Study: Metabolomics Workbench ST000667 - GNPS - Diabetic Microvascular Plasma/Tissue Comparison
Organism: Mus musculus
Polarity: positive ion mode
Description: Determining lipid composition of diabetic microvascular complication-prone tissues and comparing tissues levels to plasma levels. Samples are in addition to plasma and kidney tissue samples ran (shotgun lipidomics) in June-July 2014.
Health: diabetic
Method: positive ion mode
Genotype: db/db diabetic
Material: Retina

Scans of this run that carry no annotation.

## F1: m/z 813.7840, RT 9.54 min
135.117   0.05, 149.133   0.07, 197.081   1.00, 198.084   0.22, 237.112   0.08, 263.128   0.05, 714.548   0.05, 764.599   0.05, 778.616   0.13, 796.626   0.90

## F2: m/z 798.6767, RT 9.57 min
155.071   0.15, 197.080   0.16, 198.082   0.06, 199.089   0.08, 227.054   0.80, 259.081   0.36, 511.361   0.72, 647.490   0.06, 749.622   0.09, 781.641   1.00

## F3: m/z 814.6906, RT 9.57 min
149.133   0.06, 197.080   0.84, 198.085   0.33, 199.085   0.10, 237.110   0.07, 238.114   0.04, 263.125   0.05, 765.600   0.05, 779.622   0.14, 797.627   1.00

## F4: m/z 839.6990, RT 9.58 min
59.063   0.05, 493.422   0.02, 494.423   0.02, 565.478   0.02, 654.549   0.04, 762.502   0.14, 774.532   0.10, 792.557   0.05, 822.658   0.02, 839.697   1.00

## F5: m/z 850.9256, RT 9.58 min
195.037   0.20, 547.351   0.14, 563.337   0.11, 591.494   0.11, 785.614   0.11, 799.606   0.20, 799.636   0.14, 815.654   1.00, 817.635   0.39, 833.668   0.44

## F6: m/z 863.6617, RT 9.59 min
59.067   0.01, 69.047   0.12, 208.001   0.02, 578.496   0.03, 592.495   0.02, 678.529   0.03, 744.619   0.01, 781.633   0.04, 828.698   0.04, 863.660   1.00

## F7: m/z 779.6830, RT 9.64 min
221.048   0.06, 237.043   0.07, 473.330   0.06, 474.329   0.08, 491.337   0.06, 492.342   0.12, 732.586   0.05, 744.620   1.00, 761.648   0.06, 762.629   0.26

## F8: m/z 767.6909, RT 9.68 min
59.062   0.06, 494.432   0.04, 495.429   0.07, 496.438   0.08, 521.440   0.04, 573.527   0.05, 652.517   0.04, 652.535   0.11, 685.432   0.08, 767.680   1.00

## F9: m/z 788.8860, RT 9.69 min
184.073   0.39, 521.451   0.01, 545.442   0.02, 603.517   0.02, 603.534   0.03, 647.485   0.02, 666.895   0.01, 771.602   0.02, 771.728   0.02, 788.891   1.00

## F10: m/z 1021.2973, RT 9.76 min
59.064   0.03, 546.518   0.03, 546.999   0.01, 602.581   0.01, 826.854   0.01, 827.640   0.02, 960.938   0.01, 964.821   0.01, 1002.873   0.03, 1021.299   1.00

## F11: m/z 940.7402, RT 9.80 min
217.019   0.03, 385.272   0.04, 595.466   0.41, 595.495   0.07, 695.494   0.04, 746.586   0.04, 746.643   0.19, 813.780   0.05, 882.848   0.03, 940.734   1.00

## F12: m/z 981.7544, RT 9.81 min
195.032   0.51, 430.092   0.22, 787.534   0.30, 787.588   1.00, 808.799   0.41, 861.502   0.31, 899.401   0.43, 921.433   0.22, 921.540   0.22, 921.665   0.22

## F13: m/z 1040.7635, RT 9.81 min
695.497   1.00, 846.665   0.53, 846.831   0.18, 846.853   0.18, 857.619   0.33, 980.669   0.44, 981.637   0.26, 1005.765   0.16, 1023.757   0.16, 1023.820   0.16

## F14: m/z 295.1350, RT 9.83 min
59.064   0.01, 114.953   0.02, 116.969   0.56, 134.978   0.08, 152.988   0.04, 195.036   0.93, 237.083   1.00, 295.133   0.02

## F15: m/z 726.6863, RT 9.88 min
69.046   0.10, 327.294   0.08, 439.419   0.09, 481.426   0.04, 532.277   0.07, 532.478   0.06, 666.602   0.05, 685.433   0.07, 691.657   0.25, 726.688   1.00

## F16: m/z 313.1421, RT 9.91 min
62.985   0.07, 91.057   0.57, 105.031   0.20, 144.986   0.21, 149.024   1.00, 187.032   0.09, 205.084   0.21, 226.989   0.34, 269.041   0.20, 269.057   0.13

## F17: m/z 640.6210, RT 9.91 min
339.324   0.04, 353.339   0.15, 367.353   0.33, 381.371   0.25, 395.392   0.28, 521.523   0.25, 521.542   0.04, 605.570   0.12, 623.600   0.07, 640.620   1.00

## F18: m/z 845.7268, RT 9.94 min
59.063   0.05, 547.467   0.05, 548.473   0.07, 573.496   0.10, 574.464   0.01, 574.494   0.13, 576.509   0.01, 660.639   0.01, 785.429   0.01, 845.731   1.00

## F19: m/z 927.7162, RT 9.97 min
545.493   0.28, 546.006   0.20, 725.559   0.19, 742.598   0.31, 771.607   1.00, 782.627   0.22, 827.621   0.32, 827.647   0.45, 867.568   0.22, 881.708   0.33

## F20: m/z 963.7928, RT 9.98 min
59.063   0.05, 546.511   0.01, 696.661   0.01, 727.701   0.01, 769.733   0.10, 769.760   0.23, 778.673   0.01, 910.871   0.01, 946.791   0.03, 963.795   1.00

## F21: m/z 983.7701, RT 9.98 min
195.035   0.10, 789.612   0.08, 799.673   0.04, 849.697   0.06, 901.660   0.09, 901.702   0.11, 923.514   0.04, 966.656   0.07, 966.695   0.04, 983.775   1.00

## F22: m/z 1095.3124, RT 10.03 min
795.767   0.05, 900.905   0.14, 999.761   0.06, 999.800   0.07, 1029.842   0.09, 1035.125   0.08, 1036.998   0.06, 1041.890   0.07, 1089.988   0.06, 1095.325   1.00

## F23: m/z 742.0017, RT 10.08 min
440.415   0.01, 467.447   0.02, 576.848   0.02, 576.868   0.02, 577.848   0.30, 659.929   0.17, 668.630   0.02, 706.684   0.06, 739.605   0.01, 742.006   1.00

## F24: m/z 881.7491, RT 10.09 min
149.133   0.07, 197.081   0.95, 198.085   0.19, 237.111   0.09, 696.507   0.09, 728.552   0.08, 794.470   0.08, 799.677   0.60, 846.690   0.11, 864.688   1.00

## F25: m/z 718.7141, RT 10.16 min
59.063   0.25, 158.114   0.01, 184.069   0.02, 577.518   0.13, 603.521   0.11, 700.542   0.03, 701.490   0.01, 701.701   0.07, 701.714   0.04, 718.713   1.00

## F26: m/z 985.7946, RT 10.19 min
195.036   0.42, 797.443   0.06, 825.674   0.06, 848.561   0.06, 903.687   0.08, 903.744   0.10, 925.666   0.07, 927.927   0.05, 968.787   0.10, 985.785   1.00

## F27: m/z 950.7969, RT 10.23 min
491.377   0.04, 493.389   0.04, 605.549   0.23, 650.451   0.04, 763.667   0.04, 805.730   0.07, 879.764   0.08, 890.572   0.05, 933.797   0.05, 950.790   1.00

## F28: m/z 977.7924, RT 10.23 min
611.460   0.05, 635.469   0.06, 637.484   0.11, 710.685   0.03, 741.719   0.04, 783.583   0.05, 783.715   0.05, 783.765   1.00, 813.688   0.11, 815.692   0.04

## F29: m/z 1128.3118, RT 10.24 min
225.042   0.03, 281.056   0.04, 295.106   0.04, 355.065   0.08, 429.088   0.17, 489.053   0.03, 797.755   0.07, 797.807   0.07, 1111.302   0.12, 1128.302   1.00

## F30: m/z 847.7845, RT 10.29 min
547.470   0.19, 548.474   0.31, 549.485   0.20, 550.488   0.34, 552.505   0.11, 573.485   0.15, 574.491   0.32, 575.500   0.44, 576.505   1.00, 830.722   0.09

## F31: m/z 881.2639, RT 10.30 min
576.787   0.12, 577.802   0.32, 578.811   0.21, 579.824   0.21, 580.838   0.11, 581.831   0.12, 608.849   0.12, 609.063   0.11, 610.884   0.31, 881.260   1.00

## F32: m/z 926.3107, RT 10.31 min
577.514   0.11, 578.517   0.22, 579.524   0.26, 602.525   0.05, 625.512   0.06, 626.508   0.05, 628.531   0.05, 651.523   0.07, 908.773   0.06, 926.313   1.00

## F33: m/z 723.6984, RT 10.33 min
59.065   0.21, 641.521   0.14, 663.406   0.07, 663.474   0.28, 706.645   0.07, 723.696   1.00

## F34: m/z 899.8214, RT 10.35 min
552.506   0.12, 553.503   0.14, 599.502   0.36, 600.502   0.74, 601.517   0.47, 602.520   1.00, 603.536   0.10, 604.537   0.18, 626.515   0.13, 882.760   0.53

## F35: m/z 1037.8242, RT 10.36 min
195.037   0.19, 560.015   0.09, 797.784   0.10, 800.787   0.06, 801.702   0.16, 801.794   0.21, 955.761   0.08, 977.771   0.07, 979.764   0.09, 1037.813   1.00

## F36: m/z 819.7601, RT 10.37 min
523.458   0.02, 524.470   0.02, 551.507   0.01, 658.635   0.03, 696.681   0.02, 724.688   0.12, 760.575   0.02, 761.585   0.04, 797.784   0.28, 819.762   1.00

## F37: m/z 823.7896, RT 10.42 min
523.471   0.14, 524.473   0.24, 538.488   0.04, 549.486   0.50, 550.490   1.00, 551.501   0.36, 552.504   0.67, 564.507   0.06, 577.518   0.10, 578.520   0.26

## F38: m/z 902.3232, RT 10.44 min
577.523   0.08, 597.862   0.61, 598.868   0.07, 601.517   0.08, 602.514   0.12, 602.537   0.07, 603.525   0.08, 604.526   0.08, 613.890   0.31, 902.319   1.00

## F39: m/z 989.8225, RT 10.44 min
59.063   0.05, 195.039   0.01, 795.766   0.11, 795.798   0.04, 827.705   0.03, 904.730   0.01, 904.771   0.01, 929.712   0.06, 986.646   0.01, 989.818   1.00

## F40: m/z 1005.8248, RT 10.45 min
634.871   0.02, 637.481   0.04, 639.491   0.02, 663.491   0.04, 738.698   0.03, 797.785   0.05, 811.795   0.59, 920.294   0.04, 923.300   1.00, 924.316   0.03

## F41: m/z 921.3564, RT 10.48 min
611.879   0.04, 612.883   0.05, 613.889   0.20, 614.894   0.62, 615.897   1.00, 616.900   0.85, 617.906   0.03, 632.853   0.05, 633.860   0.04, 918.341   0.05

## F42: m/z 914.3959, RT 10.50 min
608.858   0.11, 609.864   0.90, 610.871   1.00, 611.877   0.82, 612.883   0.49, 613.890   0.21, 614.891   0.04, 911.396   0.03

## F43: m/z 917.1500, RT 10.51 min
610.872   0.02, 611.878   0.20, 612.883   1.00, 613.890   0.60, 614.893   0.06

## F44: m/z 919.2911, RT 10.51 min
612.885   0.11, 613.888   0.88, 614.892   1.00, 615.898   0.15, 916.397   0.03

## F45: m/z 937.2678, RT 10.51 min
612.583   0.01, 613.888   0.03, 634.847   0.01, 634.872   0.02, 901.880   0.01, 923.297   0.23, 937.262   1.00

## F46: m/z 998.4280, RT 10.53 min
100.113   0.09, 102.095   0.02, 612.883   0.16, 669.876   0.03, 916.257   1.00, 922.276   0.03, 923.307   0.04, 925.332   0.04, 954.233   0.04, 995.192   0.03

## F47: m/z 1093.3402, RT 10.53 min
116.970   0.04, 195.035   0.69, 196.041   0.04, 811.767   0.02, 920.267   0.02, 922.292   0.03, 923.299   0.10, 1027.826   0.04, 1027.861   0.03, 1093.340   1.00

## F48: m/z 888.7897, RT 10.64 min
575.499   0.04, 577.517   0.26, 589.517   0.19, 591.530   0.12, 601.516   0.04, 603.534   0.28, 615.524   0.06, 617.560   0.10, 870.835   0.04, 888.796   1.00

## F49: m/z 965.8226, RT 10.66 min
327.229   0.04, 617.524   0.04, 643.521   0.09, 861.839   0.04, 882.750   0.07, 882.776   0.05, 883.758   1.00, 907.770   0.23, 921.749   0.15, 930.733   0.04

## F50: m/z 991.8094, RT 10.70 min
59.063   0.02, 724.694   0.03, 797.782   1.00, 909.770   0.03, 991.809   0.14

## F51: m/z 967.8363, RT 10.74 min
59.063   0.05, 773.641   0.05, 773.683   0.09, 797.766   0.18, 863.837   0.16, 882.781   0.13, 907.590   0.04, 907.775   0.10, 909.767   0.07, 967.849   1.00

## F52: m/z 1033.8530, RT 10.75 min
237.083   0.05, 665.504   0.01, 724.696   0.01, 766.734   0.01, 797.781   0.95, 839.827   1.00, 984.774   0.02, 1000.807   0.03, 1016.821   0.02, 1033.857   0.49

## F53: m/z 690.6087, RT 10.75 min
135.114   0.02, 147.117   0.04, 149.136   0.02, 161.138   0.02, 165.165   0.02, 243.207   0.03, 259.246   0.01, 369.350   1.00, 369.385   0.03, 575.497   0.13

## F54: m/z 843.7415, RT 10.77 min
559.477   0.01, 587.502   0.01, 688.691   0.04, 703.729   0.01, 754.736   0.08, 765.763   0.01, 770.766   0.03, 827.825   0.19, 843.734   1.00

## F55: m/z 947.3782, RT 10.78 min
455.023   0.06, 610.862   0.11, 611.857   0.10, 611.888   0.10, 612.884   0.09, 642.910   0.08, 642.937   0.17, 643.949   0.11, 644.935   0.10, 947.386   1.00

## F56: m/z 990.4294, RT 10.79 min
59.063   0.03, 795.756   0.05, 795.789   0.07, 795.832   0.05, 797.782   0.12, 826.800   0.02, 827.830   0.78, 907.776   0.02, 990.428   1.00

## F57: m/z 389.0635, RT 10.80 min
116.969   0.30, 134.979   0.05, 152.992   0.02, 195.036   1.00, 220.972   0.01, 302.975   0.02, 329.007   0.03, 345.023   0.01, 371.053   0.19, 389.065   0.05

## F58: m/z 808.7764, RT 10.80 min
509.484   0.23, 521.464   0.23, 535.501   0.83, 537.520   1.00, 549.481   0.21, 563.542   0.64, 565.548   0.32, 773.603   0.11, 791.616   0.08, 791.755   0.21

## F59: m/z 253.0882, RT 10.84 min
59.064   0.42, 88.937   0.03, 114.953   0.03, 116.968   0.87, 134.979   0.08, 152.988   0.03, 193.003   0.01, 195.036   1.00, 253.089   0.10

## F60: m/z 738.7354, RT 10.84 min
111.121   0.01, 381.368   0.09, 395.387   0.49, 409.416   0.07, 619.640   0.43, 623.493   0.45, 703.562   0.09, 721.568   0.12, 721.725   0.03, 738.725   1.00
